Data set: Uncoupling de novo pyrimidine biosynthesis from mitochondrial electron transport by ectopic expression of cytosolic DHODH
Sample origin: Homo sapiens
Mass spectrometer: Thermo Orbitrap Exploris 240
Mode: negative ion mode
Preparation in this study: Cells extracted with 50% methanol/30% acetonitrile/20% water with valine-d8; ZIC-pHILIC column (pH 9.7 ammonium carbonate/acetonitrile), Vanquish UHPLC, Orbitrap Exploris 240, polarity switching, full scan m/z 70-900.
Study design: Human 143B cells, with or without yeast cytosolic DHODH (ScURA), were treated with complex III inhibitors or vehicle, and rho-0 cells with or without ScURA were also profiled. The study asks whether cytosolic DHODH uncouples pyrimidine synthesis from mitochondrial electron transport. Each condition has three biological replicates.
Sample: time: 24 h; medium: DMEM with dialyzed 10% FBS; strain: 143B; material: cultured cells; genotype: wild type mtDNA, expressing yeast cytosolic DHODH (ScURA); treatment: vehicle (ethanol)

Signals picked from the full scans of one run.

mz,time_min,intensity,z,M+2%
396.860,16.50,1.8e5,-,-
102.064,16.50,9.7e4,-,-
131.071,16.52,1.3e5,-,-
78.959,16.53,3.5e5,-,-
98.967,16.53,1.9e5,-,-
184.961,16.55,1.4e5,-,-
297.244,16.56,2.5e5,-,-
428.822,16.56,1.7e5,-,-
572.824,16.56,1.4e5,-,-
156.946,16.58,1.4e6,-,-
87.045,16.58,2.0e5,-,-
647.838,16.61,1.5e5,-,-
234.936,16.62,2.4e5,-,-
372.902,16.64,1.3e6,-,-
94.992,16.64,2.0e5,-,-
406.840,16.64,1.6e5,-,-
659.815,16.64,1.1e5,-,-
272.924,16.66,2.3e5,-,-
199.134,16.67,1.3e5,-,-
392.876,16.67,1.0e5,-,-
269.249,16.69,1.6e5,-,-
111.020,16.69,1.1e5,-,-
214.937,16.70,4.9e5,-,-
71.014,16.70,1.6e5,-,-
386.044,16.70,1.5e5,-,-
641.091,16.70,1.2e5,-,-
274.882,16.72,1.0e6,-,-
216.925,16.72,2.7e5,-,-
746.812,16.73,3.1e5,-,-
352.924,16.73,2.1e5,-,-
156.946,16.75,1.5e6,-,-
658.829,16.75,1.7e5,-,-
115.076,16.75,1.4e5,-,-
351.924,16.75,1.1e5,-,-
91.030,16.77,2.8e5,-,-
272.934,16.77,1.6e5,-,-
96.009,16.77,1.3e5,-,-
60.986,16.78,4.9e5,-,-
61.999,16.78,1.3e5,-,-
570.836,16.81,1.7e5,-,-
281.161,16.83,2.0e5,-,-
165.041,16.83,1.6e5,-,-
285.271,16.83,1.5e5,-,-
256.918,16.83,1.1e5,-,-
83.025,16.84,1.3e6,-,-
109.041,16.84,7.4e5,-,-
68.014,16.84,5.2e5,-,-
136.052,16.84,2.9e5,-,-
636.848,16.84,1.2e5,-,-
724.831,16.86,3.3e5,-,-
84.009,16.86,1.8e5,-,-
185.155,16.86,1.8e5,-,-
768.794,16.86,1.8e5,-,-
438.848,16.87,2.6e5,-,-
274.887,16.87,1.7e5,-,-
122.968,16.87,1.6e5,-,-
432.840,16.87,1.4e5,-,-
526.884,16.90,9.1e5,-,-
586.814,16.90,1.3e5,-,-
394.872,16.94,2.8e5,-,-
374.878,16.94,2.3e5,-,-
350.913,16.95,1.5e5,-,-
388.876,16.97,2.3e5,-,-
143.071,16.97,1.7e5,-,-
184.961,16.97,1.7e5,-,-
410.858,16.97,1.5e5,-,-
428.822,16.97,1.2e5,-,-
548.854,16.98,1.6e5,-,-
85.030,17.00,2.6e5,-,-
94.993,17.00,2.2e5,-,-
256.918,17.00,1.6e5,-,-
60.999,17.01,5.1e5,-,-
185.118,17.01,1.9e5,-,-
269.212,17.03,4.6e5,-,-
61.007,17.03,1.3e5,-,-
78.959,17.05,3.9e5,-,-
234.923,17.05,2.6e5,-,-
396.860,17.05,2.4e5,-,-
372.890,17.05,2.2e5,-,-
98.967,17.05,2.1e5,-,-
199.134,17.05,1.1e5,-,-
230.914,17.06,3.1e5,-,-
269.249,17.06,1.9e5,-,-
82.030,17.06,1.3e5,-,-
570.835,17.08,1.3e5,-,-
96.960,17.08,1.1e5,-,-
84.009,17.09,1.3e5,-,-
61.006,17.12,2.1e5,-,-
388.867,17.12,1.9e5,-,-
564.831,17.12,1.5e5,-,-
102.064,17.12,1.1e5,-,-
101.024,17.14,3.2e5,-,-
157.123,17.14,2.4e5,-,-
212.913,17.14,2.2e5,-,-
768.793,17.14,2.0e5,-,-
102.056,17.14,1.6e5,-,-
406.840,17.14,1.4e5,-,-
86.025,17.14,1.2e5,-,-
115.040,17.17,3.1e5,-,-
586.813,17.19,1.1e5,-,-
157.087,17.20,2.0e5,-,-
131.071,17.20,1.3e5,-,-
410.858,17.20,1.1e5,-,-
254.929,17.22,1.7e5,-,-
410.849,17.23,2.2e5,-,-
184.961,17.23,1.8e5,-,-
248.887,17.25,2.3e5,-,-
256.918,17.25,1.3e5,-,-
106.041,17.27,4.1e5,-,-
68.014,17.27,3.5e5,-,-
109.041,17.27,2.2e5,-,-
255.237,17.27,1.7e5,-,-
194.906,17.27,1.4e5,-,-
430.993,17.28,9.0e4,-,-
94.993,17.31,2.5e5,-,-
115.076,17.34,1.2e5,-,-
438.848,17.36,2.2e5,-,-
61.005,17.36,2.1e5,-,-
117.019,17.36,1.8e5,-,-
60.999,17.37,4.6e5,-,-
80.965,17.37,4.6e5,-,-
87.045,17.37,1.4e5,-,-
432.831,17.39,1.5e5,-,-
281.161,17.41,1.9e5,-,-
162.960,17.41,1.8e5,-,-
372.890,17.44,1.3e5,-,-
226.862,17.47,4.6e5,-,-
143.071,17.47,1.7e5,-,-
98.967,17.48,1.8e5,-,-
184.961,17.50,2.1e5,-,-
213.186,17.51,1.5e5,-,-
60.987,17.53,5.4e5,-,-
221.155,17.55,2.2e5,-,-
234.936,17.55,1.6e5,-,-
165.041,17.55,1.5e5,-,-
94.993,17.56,1.4e5,-,-
235.121,17.58,3.4e5,-,-
84.009,17.58,2.2e5,-,-
74.025,17.58,1.6e5,-,-
156.946,17.59,6.3e5,-,-
157.087,17.59,1.6e5,-,-
185.155,17.59,1.6e5,-,-
60.969,17.59,1.5e5,-,-
226.864,17.62,4.7e5,-,-
61.000,17.62,4.7e5,-,-
614.812,17.64,1.4e5,-,-
184.968,17.64,1.1e5,-,-
116.929,17.66,8.2e5,-,-
61.000,17.69,5.5e5,-,-
342.895,17.69,1.1e5,-,-
102.056,17.70,1.6e5,-,-
270.907,17.72,8.9e4,-,-
94.993,17.73,1.8e5,-,-
293.176,17.75,1.9e5,-,-
185.118,17.75,1.5e5,-,-
60.991,17.78,6.6e5,-,-
298.906,17.78,1.4e5,-,-
90.971,17.83,1.9e5,-,-
115.076,17.83,1.4e5,-,-
116.929,17.86,8.0e5,-,-
194.906,17.86,3.8e5,-,-
241.217,17.86,2.2e5,-,-
206.047,17.86,1.8e5,-,-
297.244,17.87,2.8e5,-,-
128.997,17.87,2.2e5,-,-
87.009,17.92,2.1e5,-,-
258.913,17.94,5.1e5,-,-
269.249,17.94,2.7e5,-,-
196.939,17.95,1.1e6,-,-
98.967,17.95,1.7e5,-,-
184.961,18.00,1.9e5,-,-
199.000,18.02,1.6e5,-,-
162.960,18.03,3.4e5,-,-
87.045,18.05,2.0e5,-,-
157.087,18.05,1.7e5,-,-
298.906,18.05,1.6e5,-,-
206.047,18.05,1.4e5,-,-
226.863,18.06,5.0e5,-,-
199.134,18.06,1.6e5,-,-
143.071,18.06,1.4e5,-,-
60.986,18.08,6.5e5,-,-
257.240,18.08,3.6e5,-,-
221.155,18.08,1.7e5,-,-
205.160,18.09,5.9e5,-,-
60.999,18.09,4.7e5,-,-
166.994,18.11,1.2e5,-,-
185.118,18.13,1.5e5,-,-
162.982,18.13,1.3e5,-,-
334.896,18.14,1.7e5,-,-
61.000,18.16,5.2e5,-,-
241.217,18.16,1.8e5,-,-
162.960,18.20,4.3e5,-,-
185.155,18.20,1.6e5,-,-
61.005,18.22,1.9e5,-,-
281.161,18.22,1.7e5,-,-
101.024,18.24,2.9e5,-,-
430.993,18.24,1.3e5,-,-
60.986,18.25,5.0e5,-,-
80.012,18.25,1.3e5,-,-
293.176,18.27,2.4e5,-,-
